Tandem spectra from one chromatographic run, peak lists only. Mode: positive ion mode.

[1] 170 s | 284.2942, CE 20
[114.0950 / 66.6%, 116.1082 / 42.8%, 129.0651 / 54.7%, 133.0492 / 97.6%, 156.0920 / 59.5%, 172.1637 / 59.5%, 207.0900 / 100.0%, 270.1160 / 42.8%]

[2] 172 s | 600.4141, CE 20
[108.0906 / 8.2%, 119.0840 / 9.6%, 119.0921 / 9.6%, 121.1041 / 8.4%, 137.0986 / 11.4%, 143.0875 / 10.0%, 145.1037 / 21.8%, 147.0751 / 8.6%, 147.0836 / 8.3%, 155.0896 / 8.3%, 157.1022 / 23.5%, 159.1111 / 22.3%, 161.1360 / 8.4%, 165.0888 / 49.8%, 169.0929 / 17.8%, 171.1161 / 10.9%, 176.1266 / 9.1%, 183.1160 / 10.7%, 185.0937 / 10.9%, 195.1202 / 14.2%, 197.1356 / 11.1%, 201.1349 / 11.6%, 203.1361 / 17.8%, 203.1436 / 11.6%, 207.1372 / 10.9%, 221.1503 / 100.0%, 222.1482 / 9.4%, 222.1595 / 9.8%, 223.1456 / 11.0%, 287.1840 / 9.3%, 325.2232 / 14.6%, 352.2255 / 12.3%, 352.2471 / 14.6%, 491.3250 / 10.6%, 520.3530 / 25.8%, 583.4222 / 14.7%]

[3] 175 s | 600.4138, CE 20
[107.0855 / 9.0%, 110.0990 / 8.4%, 119.0876 / 9.3%, 135.0849 / 8.8%, 142.0743 / 8.7%, 147.0827 / 10.8%, 149.0885 / 9.6%, 149.1009 / 9.6%, 151.0770 / 19.3%, 157.0885 / 14.4%, 158.1082 / 9.1%, 159.1105 / 46.1%, 159.1207 / 10.0%, 160.0895 / 20.2%, 161.1093 / 14.3%, 165.0924 / 20.6%, 169.1054 / 8.8%, 171.1218 / 12.2%, 181.1130 / 19.5%, 181.1243 / 11.9%, 183.1228 / 8.5%, 185.1362 / 13.2%, 197.1286 / 11.8%, 203.1380 / 17.8%, 221.1497 / 100.0%, 221.1587 / 37.0%, 222.1526 / 8.9%, 223.1514 / 10.3%, 248.1537 / 9.6%, 286.1947 / 10.9%, 311.2172 / 12.9%, 340.2393 / 9.2%, 352.2401 / 22.7%, 385.2635 / 13.9%, 508.3078 / 9.0%, 520.3515 / 40.9%]

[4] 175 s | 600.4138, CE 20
[105.0723 / 31.8%, 107.0830 / 65.4%, 119.0845 / 17.1%, 121.0984 / 35.8%, 121.1052 / 32.5%, 125.0951 / 12.4%, 131.0876 / 33.3%, 133.0950 / 13.7%, 135.0789 / 23.6%, 137.0918 / 39.0%, 145.1055 / 19.1%, 155.1168 / 23.4%, 158.1098 / 14.7%, 160.0851 / 15.3%, 163.1143 / 15.9%, 165.0893 / 54.2%, 185.1328 / 23.3%, 197.1313 / 16.4%, 200.1533 / 15.1%, 203.1470 / 43.7%, 207.1353 / 15.4%, 211.1417 / 19.2%, 221.1534 / 100.0%, 241.1537 / 37.3%, 247.1647 / 22.7%, 286.1933 / 20.4%, 287.2082 / 12.5%, 305.2030 / 14.4%, 330.2127 / 12.9%, 352.2347 / 45.8%, 365.2307 / 14.0%, 419.2964 / 16.9%, 508.3561 / 12.5%, 520.3439 / 45.5%, 520.3699 / 14.9%, 600.4120 / 24.7%]

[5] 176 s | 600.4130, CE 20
[105.0724 / 29.3%, 119.0881 / 22.7%, 133.1029 / 29.1%, 145.0968 / 18.3%, 145.1041 / 11.7%, 151.0794 / 11.7%, 157.1032 / 11.8%, 159.1186 / 36.4%, 160.0768 / 11.9%, 160.0897 / 59.8%, 166.0904 / 17.6%, 171.1131 / 17.6%, 172.1204 / 16.1%, 173.1280 / 13.8%, 181.1254 / 16.7%, 190.1354 / 58.5%, 193.1057 / 14.0%, 195.1063 / 29.1%, 197.1344 / 37.2%, 199.1448 / 26.6%, 201.1267 / 16.7%, 203.1452 / 31.6%, 211.1451 / 17.2%, 216.1526 / 15.4%, 221.1529 / 100.0%, 234.1500 / 20.4%, 234.1641 / 12.8%, 274.1907 / 13.1%, 277.1533 / 11.7%, 286.1942 / 26.4%, 327.2497 / 11.5%, 352.2396 / 21.8%, 462.2958 / 16.0%, 491.8411 / 12.9%, 506.3254 / 11.7%, 520.3546 / 28.7%]

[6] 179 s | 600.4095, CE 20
[109.0648 / 31.9%, 109.1038 / 39.3%, 113.0958 / 61.5%, 119.0880 / 58.0%, 121.0978 / 59.8%, 123.0814 / 74.0%, 133.1023 / 33.0%, 145.1022 / 29.9%, 147.1141 / 54.1%, 147.1259 / 29.6%, 155.0976 / 54.7%, 157.1049 / 32.4%, 159.1143 / 45.5%, 159.1246 / 32.5%, 163.1166 / 31.3%, 165.0867 / 100.0%, 167.1036 / 52.3%, 169.0970 / 39.3%, 169.1068 / 41.9%, 181.1119 / 35.0%, 181.1201 / 30.5%, 183.1102 / 58.6%, 183.1232 / 36.4%, 195.1176 / 77.4%, 196.1318 / 44.4%, 201.1609 / 32.4%, 209.1296 / 63.7%, 221.1523 / 96.8%, 223.1492 / 41.0%, 225.1553 / 37.6%, 237.1657 / 55.2%, 239.1480 / 34.7%, 273.1829 / 84.2%, 340.2481 / 31.3%, 456.8513 / 56.3%, 568.4306 / 88.2%]

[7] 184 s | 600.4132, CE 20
[107.0849 / 38.4%, 119.0821 / 53.6%, 121.0958 / 19.2%, 123.0831 / 25.6%, 131.0844 / 21.9%, 133.1054 / 43.5%, 145.0987 / 38.5%, 147.1154 / 37.9%, 151.1121 / 30.6%, 156.0980 / 23.5%, 157.0957 / 22.9%, 161.1299 / 30.7%, 165.0895 / 60.9%, 169.0987 / 20.0%, 171.1168 / 38.7%, 175.1451 / 43.9%, 181.1261 / 20.6%, 190.1300 / 23.5%, 195.1142 / 18.9%, 196.1257 / 23.5%, 197.1300 / 20.6%, 209.0883 / 53.7%, 209.1268 / 42.8%, 209.1375 / 19.4%, 211.1457 / 38.8%, 221.1510 / 100.0%, 221.1620 / 25.8%, 222.1478 / 21.9%, 226.1259 / 23.7%, 237.1676 / 22.6%, 243.1770 / 22.9%, 249.1610 / 23.1%, 284.1564 / 19.0%, 491.3363 / 19.3%, 520.3558 / 25.2%, 557.3414 / 25.1%]

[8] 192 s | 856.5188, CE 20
[109.0990 / 5.4%, 123.1188 / 4.6%, 147.1069 / 3.9%, 149.1384 / 5.8%, 159.1178 / 4.4%, 173.1317 / 4.2%, 259.2025 / 10.6%, 261.2092 / 11.6%, 261.2248 / 14.5%, 317.2473 / 3.8%, 333.2404 / 5.1%, 335.2587 / 100.0%, 336.2611 / 13.1%, 337.2631 / 6.6%, 389.2581 / 4.7%, 494.3569 / 3.0%, 561.2625 / 9.0%, 561.2903 / 5.1%, 562.2717 / 3.7%, 595.4500 / 10.1%, 595.4808 / 10.2%, 596.4701 / 4.7%, 613.4605 / 9.9%, 613.4917 / 8.4%, 614.4907 / 10.1%, 839.4906 / 3.1%, 841.4673 / 3.5%, 856.5163 / 4.6%]

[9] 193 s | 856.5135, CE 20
[107.0815 / 3.7%, 109.1056 / 7.2%, 121.0920 / 4.3%, 135.1154 / 7.0%, 137.1299 / 3.9%, 145.0993 / 4.2%, 149.1355 / 5.0%, 159.1147 / 5.7%, 159.8309 / 20.4%, 161.1254 / 15.5%, 161.1375 / 5.4%, 163.1485 / 3.5%, 217.2002 / 3.8%, 219.8060 / 6.1%, 241.1927 / 4.0%, 243.2045 / 4.8%, 243.2142 / 4.4%, 259.2017 / 5.5%, 261.2101 / 5.7%, 261.2245 / 15.5%, 333.2423 / 14.6%, 335.2551 / 100.0%, 336.2557 / 14.2%, 337.2748 / 5.4%, 389.2487 / 6.6%, 504.3793 / 9.5%, 561.2620 / 19.4%, 561.3013 / 8.2%, 562.2725 / 5.4%, 595.4697 / 17.8%, 596.4764 / 4.9%, 613.4758 / 23.7%, 614.4752 / 4.6%, 615.4893 / 11.5%, 667.4866 / 5.4%, 856.5230 / 17.5%]

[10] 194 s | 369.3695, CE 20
[101.0598 / 50.0%, 107.0844 / 100.0%, 109.0953 / 80.3%, 110.1099 / 12.7%, 111.0407 / 10.5%, 111.0484 / 24.1%, 111.1189 / 45.5%, 122.0701 / 11.8%, 123.1157 / 10.0%, 125.1336 / 9.1%, 129.0593 / 42.3%, 137.1266 / 10.0%, 163.8445 / 9.5%, 166.1524 / 9.1%, 214.1372 / 8.2%, 224.9417 / 9.5%, 258.1894 / 17.7%, 261.8222 / 12.3%, 263.2748 / 15.0%, 266.9906 / 8.6%, 269.2386 / 14.1%]

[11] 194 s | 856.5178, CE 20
[109.1003 / 7.7%, 121.0975 / 6.3%, 121.1072 / 19.4%, 133.0862 / 7.6%, 135.1134 / 4.5%, 137.1261 / 6.8%, 139.0065 / 13.4%, 147.1095 / 8.6%, 147.1181 / 16.6%, 159.1142 / 7.8%, 241.1971 / 5.0%, 243.2046 / 5.4%, 259.2104 / 11.9%, 260.1969 / 5.4%, 261.2212 / 19.4%, 262.2127 / 6.6%, 263.2329 / 6.7%, 279.2370 / 4.5%, 315.2693 / 6.7%, 335.2524 / 100.0%, 335.2687 / 29.5%, 336.2567 / 10.0%, 337.2776 / 15.6%, 337.2926 / 5.6%, 338.2725 / 6.5%, 344.2633 / 6.6%, 561.2599 / 30.3%, 562.2620 / 5.8%, 595.4354 / 4.4%, 595.4700 / 19.8%, 596.4975 / 23.1%, 613.4677 / 25.3%, 613.5245 / 8.6%, 614.4796 / 21.0%, 806.5262 / 6.0%, 856.5094 / 14.9%]

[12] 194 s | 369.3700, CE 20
[109.0957 / 100.0%, 109.1053 / 30.7%, 111.1234 / 15.3%, 123.1128 / 23.8%, 127.0576 / 19.0%, 137.1329 / 10.1%, 143.1396 / 9.5%, 151.1472 / 9.5%, 152.0661 / 11.6%, 165.1672 / 10.6%, 173.1391 / 16.4%, 193.2003 / 10.6%, 312.3175 / 24.3%, 312.3301 / 21.7%, 313.3306 / 10.1%, 333.3535 / 15.3%, 353.2189 / 14.8%]

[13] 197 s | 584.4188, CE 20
[119.0871 / 25.1%, 123.0828 / 30.6%, 131.0807 / 19.7%, 133.0951 / 21.0%, 133.1001 / 67.6%, 144.0863 / 18.8%, 145.0993 / 50.6%, 147.1187 / 28.7%, 157.0995 / 42.4%, 160.1190 / 18.7%, 161.1315 / 16.6%, 165.0884 / 28.7%, 167.1138 / 16.9%, 169.0941 / 16.4%, 171.1146 / 60.4%, 172.1185 / 27.0%, 175.1113 / 48.9%, 181.1226 / 32.6%, 183.1271 / 23.0%, 199.1063 / 16.9%, 199.1440 / 20.5%, 207.1339 / 30.5%, 221.1530 / 83.3%, 221.1637 / 32.1%, 223.1456 / 18.0%, 225.1607 / 69.4%, 234.1615 / 19.7%, 237.1117 / 17.7%, 252.1585 / 25.0%, 276.2076 / 19.7%, 283.1852 / 16.9%, 352.2512 / 24.7%, 353.2560 / 36.4%, 378.2469 / 27.8%, 504.3624 / 100.0%, 505.3528 / 46.1%]

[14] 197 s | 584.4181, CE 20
[109.0637 / 29.1%, 109.1038 / 25.6%, 121.0615 / 40.4%, 121.0995 / 24.5%, 122.1113 / 13.5%, 123.1215 / 14.1%, 131.0898 / 40.4%, 133.1028 / 14.8%, 135.1195 / 14.3%, 143.0853 / 14.0%, 145.1052 / 59.9%, 146.1080 / 15.7%, 157.0940 / 83.3%, 161.0958 / 13.7%, 163.1166 / 23.9%, 171.1152 / 20.3%, 172.1221 / 26.7%, 181.1185 / 14.6%, 189.7831 / 23.6%, 197.1332 / 33.6%, 199.1470 / 12.9%, 221.1473 / 44.2%, 221.1615 / 17.6%, 222.1367 / 25.6%, 261.1494 / 13.0%, 262.1798 / 28.3%, 285.1655 / 32.7%, 287.1936 / 14.1%, 352.2361 / 35.7%, 353.2393 / 20.3%, 376.2739 / 27.2%, 478.3191 / 15.9%, 491.3570 / 15.7%, 504.3515 / 100.0%, 505.3335 / 15.4%, 505.3659 / 17.6%]

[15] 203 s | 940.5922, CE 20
[109.1030 / 14.6%, 163.0501 / 10.5%, 189.1644 / 7.1%, 201.1765 / 5.6%, 245.1888 / 7.3%, 247.2013 / 5.6%, 259.2006 / 20.2%, 261.2240 / 8.3%, 263.2291 / 7.4%, 287.2061 / 8.0%, 303.2311 / 11.2%, 321.2280 / 26.1%, 321.2451 / 81.3%, 322.2446 / 22.0%, 323.2586 / 7.3%, 335.2527 / 41.3%, 335.2827 / 6.6%, 336.2588 / 16.7%, 419.3101 / 8.0%, 507.4409 / 6.9%, 525.4420 / 5.7%, 544.4270 / 6.6%, 556.1976 / 16.5%, 581.4321 / 7.3%, 581.4677 / 36.1%, 582.4625 / 9.6%, 598.7610 / 8.9%, 599.4698 / 100.0%, 600.4387 / 9.2%, 600.4727 / 35.6%, 601.4678 / 5.4%, 629.2081 / 11.1%, 629.2333 / 7.2%, 630.2205 / 21.0%, 631.1793 / 5.2%, 631.2482 / 6.2%]

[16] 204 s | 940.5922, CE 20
[107.0719 / 8.9%, 107.0886 / 15.7%, 147.1163 / 7.3%, 150.1432 / 6.4%, 163.0500 / 100.0%, 199.1594 / 15.8%, 211.1485 / 7.1%, 219.1758 / 8.0%, 244.2164 / 6.4%, 261.2303 / 25.3%, 291.1981 / 7.6%, 303.2306 / 19.9%, 319.2250 / 9.8%, 321.2361 / 59.8%, 322.2376 / 19.7%, 323.2526 / 15.3%, 328.2708 / 6.4%, 333.2437 / 6.6%, 335.2580 / 64.0%, 336.2617 / 7.7%, 337.2772 / 8.6%, 518.3932 / 6.2%, 556.2082 / 12.7%, 557.2008 / 9.8%, 581.4677 / 16.3%, 582.4449 / 9.5%, 582.4814 / 7.1%, 587.9685 / 12.7%, 599.4496 / 39.8%, 599.4686 / 93.3%, 600.4426 / 16.2%, 600.4735 / 45.5%, 601.5021 / 10.9%, 629.2116 / 18.8%, 630.2198 / 14.9%, 940.5891 / 6.3%]

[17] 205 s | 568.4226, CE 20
[105.0688 / 54.3%, 107.0832 / 26.4%, 109.0612 / 29.1%, 119.0879 / 85.1%, 119.0953 / 27.0%, 120.0958 / 25.2%, 121.1003 / 29.1%, 121.1074 / 18.9%, 133.1000 / 100.0%, 145.1008 / 52.9%, 147.1140 / 24.7%, 147.1222 / 32.4%, 156.0945 / 32.6%, 157.1028 / 69.6%, 159.1095 / 21.1%, 159.1185 / 56.3%, 165.0905 / 32.0%, 171.1103 / 19.0%, 171.1247 / 65.2%, 173.1342 / 38.5%, 175.1468 / 38.4%, 176.1590 / 28.7%, 183.1177 / 76.7%, 187.1505 / 22.5%, 195.1142 / 17.6%, 197.1405 / 22.7%, 209.1401 / 24.9%, 210.1374 / 29.1%, 211.0744 / 27.5%, 217.1591 / 17.4%, 221.1547 / 32.4%, 237.1482 / 41.5%, 262.1692 / 27.1%, 273.1515 / 16.8%, 476.3615 / 38.2%, 568.4257 / 39.7%]

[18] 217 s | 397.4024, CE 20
[109.0948 / 80.4%, 111.0393 / 33.9%, 111.1132 / 32.2%, 123.1188 / 100.0%, 124.1145 / 32.2%, 127.1090 / 42.8%, 151.1498 / 35.7%, 165.1663 / 94.6%, 179.1806 / 35.7%, 299.7857 / 35.7%, 323.2091 / 73.2%, 347.3633 / 39.3%]

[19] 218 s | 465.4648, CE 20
[111.1203 / 100.0%, 112.1202 / 21.9%, 123.1230 / 40.6%, 124.1036 / 24.0%, 124.1197 / 22.9%, 137.1406 / 20.8%, 143.0835 / 22.9%, 149.0580 / 18.8%, 151.1416 / 58.3%, 155.0104 / 47.9%, 201.0982 / 39.6%, 205.1570 / 49.0%, 207.2173 / 22.9%, 233.2332 / 66.7%, 246.8292 / 26.0%, 275.1982 / 31.2%, 276.2894 / 50.0%, 290.2199 / 30.2%, 429.4380 / 50.0%, 447.4460 / 21.9%, 448.4340 / 47.9%]

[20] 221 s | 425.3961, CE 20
[105.0713 / 14.8%, 107.0830 / 12.4%, 109.0971 / 40.3%, 109.1032 / 100.0%, 110.1008 / 11.7%, 111.1139 / 31.9%, 111.1227 / 42.8%, 121.1002 / 29.9%, 123.1151 / 61.0%, 124.1246 / 23.8%, 125.1342 / 12.4%, 135.1158 / 28.9%, 138.1329 / 9.1%, 139.1197 / 19.8%, 147.1142 / 17.8%, 147.1263 / 11.1%, 149.1005 / 9.1%, 161.1349 / 12.4%, 165.0909 / 15.8%, 177.0914 / 12.7%, 177.1640 / 44.3%, 193.0617 / 18.8%, 193.1966 / 11.1%, 201.1370 / 9.1%, 203.1043 / 9.4%, 209.1953 / 11.1%, 235.2554 / 12.1%, 267.2379 / 11.4%, 289.2806 / 8.4%, 303.2477 / 12.1%, 361.3831 / 11.1%, 371.3755 / 9.1%, 372.3863 / 10.4%, 376.3577 / 26.8%, 389.3655 / 33.0%, 389.3844 / 19.8%]

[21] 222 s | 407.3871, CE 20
[108.0935 / 71.6%, 109.0926 / 37.3%, 109.1005 / 71.6%, 111.1136 / 61.2%, 112.1165 / 35.8%, 119.0906 / 26.9%, 138.1400 / 29.9%, 153.0873 / 28.4%, 157.1048 / 38.8%, 167.0862 / 31.3%, 173.0611 / 41.8%, 209.1246 / 100.0%, 217.1096 / 62.7%, 248.9188 / 43.3%, 286.1606 / 49.2%, 332.3459 / 41.8%]

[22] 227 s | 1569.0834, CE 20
[259.2048 / 4.4%, 261.2208 / 5.1%, 333.2418 / 7.0%, 335.2546 / 41.7%, 336.2603 / 10.6%, 337.2718 / 11.7%, 595.4677 / 15.4%, 596.4697 / 9.8%, 613.4770 / 100.0%, 614.4799 / 60.2%, 615.4862 / 14.1%, 792.5546 / 61.7%, 793.5574 / 46.1%, 794.5620 / 15.9%]

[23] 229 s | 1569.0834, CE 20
[259.2058 / 3.1%, 261.2180 / 4.3%, 333.2446 / 6.2%, 335.2573 / 36.0%, 336.2576 / 12.4%, 337.2698 / 11.2%, 595.4725 / 12.1%, 596.4774 / 8.8%, 613.4767 / 100.0%, 614.4821 / 58.8%, 615.4828 / 8.6%, 792.5553 / 64.6%, 793.5562 / 49.7%, 794.5610 / 15.1%]

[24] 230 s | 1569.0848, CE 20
[291.2078 / 3.1%, 333.2248 / 4.9%, 333.2421 / 10.0%, 334.2460 / 4.0%, 335.2576 / 37.6%, 336.2581 / 9.1%, 337.2724 / 12.3%, 595.4720 / 27.0%, 596.4526 / 4.0%, 596.4884 / 3.2%, 597.5016 / 6.6%, 602.7700 / 4.1%, 611.4550 / 5.4%, 613.4792 / 100.0%, 614.4875 / 59.4%, 615.4778 / 10.9%, 792.5548 / 68.4%, 793.5610 / 69.0%, 794.5561 / 11.2%, 795.5650 / 3.5%]

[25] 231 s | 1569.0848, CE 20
[201.1643 / 3.7%, 233.2237 / 5.3%, 261.2339 / 3.5%, 296.2377 / 5.0%, 333.2310 / 12.0%, 334.2440 / 4.3%, 335.2401 / 15.8%, 335.2570 / 36.3%, 335.2762 / 8.0%, 336.2437 / 5.1%, 336.2560 / 5.5%, 337.2688 / 5.2%, 361.2658 / 3.5%, 376.3061 / 3.7%, 417.2856 / 4.3%, 450.3089 / 3.3%, 522.4495 / 5.9%, 578.4175 / 3.4%, 595.4659 / 7.5%, 596.4346 / 5.5%, 596.4855 / 8.0%, 613.4750 / 100.0%, 613.8251 / 14.4%, 614.4724 / 30.1%, 615.5048 / 6.6%, 775.5095 / 5.0%, 792.5457 / 31.7%, 792.5886 / 14.9%, 793.5582 / 29.3%, 794.5619 / 8.0%, 795.5926 / 3.3%, 1156.3422 / 4.0%, 1217.2755 / 3.9%, 1246.8859 / 4.5%, 1429.5076 / 6.2%, 1520.5570 / 4.3%]

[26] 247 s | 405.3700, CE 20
[101.0904 / 6.5%, 107.0816 / 8.2%, 108.0860 / 6.5%, 109.1028 / 9.3%, 110.1099 / 7.2%, 111.0802 / 7.5%, 119.0872 / 9.0%, 121.0994 / 6.8%, 125.0701 / 21.5%, 135.0739 / 11.5%, 135.1199 / 7.9%, 139.0715 / 9.7%, 141.1300 / 6.8%, 145.1015 / 11.8%, 153.0882 / 11.8%, 162.1065 / 9.0%, 167.0998 / 20.8%, 235.1960 / 7.9%, 288.1844 / 6.5%, 292.3124 / 8.6%, 349.3281 / 6.5%, 368.3915 / 10.0%, 379.4095 / 8.2%, 405.3721 / 100.0%]

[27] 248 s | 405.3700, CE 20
[107.0830 / 44.3%, 109.0970 / 30.7%, 113.0939 / 34.1%, 121.0985 / 100.0%, 121.1044 / 30.7%, 135.1107 / 40.9%, 136.1142 / 34.1%, 145.1074 / 58.0%, 168.1109 / 30.7%, 214.9007 / 40.9%, 305.2543 / 30.7%, 305.2833 / 44.3%, 312.2422 / 35.8%, 322.2845 / 32.4%, 368.3943 / 64.8%, 369.3637 / 34.1%, 387.3455 / 47.7%]

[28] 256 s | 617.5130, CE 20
[109.0733 / 24.4%, 109.1049 / 75.6%, 123.1201 / 27.9%, 133.0982 / 41.9%, 135.1178 / 40.7%, 159.1119 / 24.4%, 160.1194 / 23.3%, 163.1460 / 23.3%, 163.1538 / 22.1%, 189.1672 / 20.9%, 205.2020 / 27.9%, 206.0810 / 26.7%, 212.1604 / 24.4%, 227.1660 / 24.4%, 243.2056 / 23.3%, 261.2242 / 53.5%, 263.2086 / 41.9%, 305.2467 / 27.9%, 317.2741 / 29.1%, 335.2503 / 80.6%, 337.1951 / 25.6%, 337.2688 / 100.0%, 339.2895 / 24.4%, 347.2549 / 26.7%, 351.2799 / 52.3%, 403.3581 / 24.4%, 427.3657 / 29.1%, 451.4018 / 27.9%, 525.4370 / 27.9%, 561.3032 / 29.1%, 576.4760 / 24.4%, 587.9421 / 20.9%, 600.4971 / 23.3%, 600.5255 / 44.2%, 617.5121 / 90.7%]

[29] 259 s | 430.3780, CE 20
[136.0848 / 3.9%, 137.0969 / 9.6%, 163.1109 / 3.5%, 164.0831 / 18.7%, 165.0910 / 100.0%, 166.0932 / 10.5%, 205.1245 / 5.4%, 430.3768 / 21.2%]

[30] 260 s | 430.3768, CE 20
[136.0884 / 7.1%, 137.0973 / 9.2%, 149.0976 / 3.1%, 164.0838 / 30.5%, 165.0912 / 100.0%, 166.0943 / 14.6%, 205.1234 / 8.0%, 430.3774 / 25.9%]

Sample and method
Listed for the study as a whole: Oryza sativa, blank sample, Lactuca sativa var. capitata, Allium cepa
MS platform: Waters Xevo G2 Q-Tof
Sample: tissue: leaf; organism: Laurus nobilis
Dataset: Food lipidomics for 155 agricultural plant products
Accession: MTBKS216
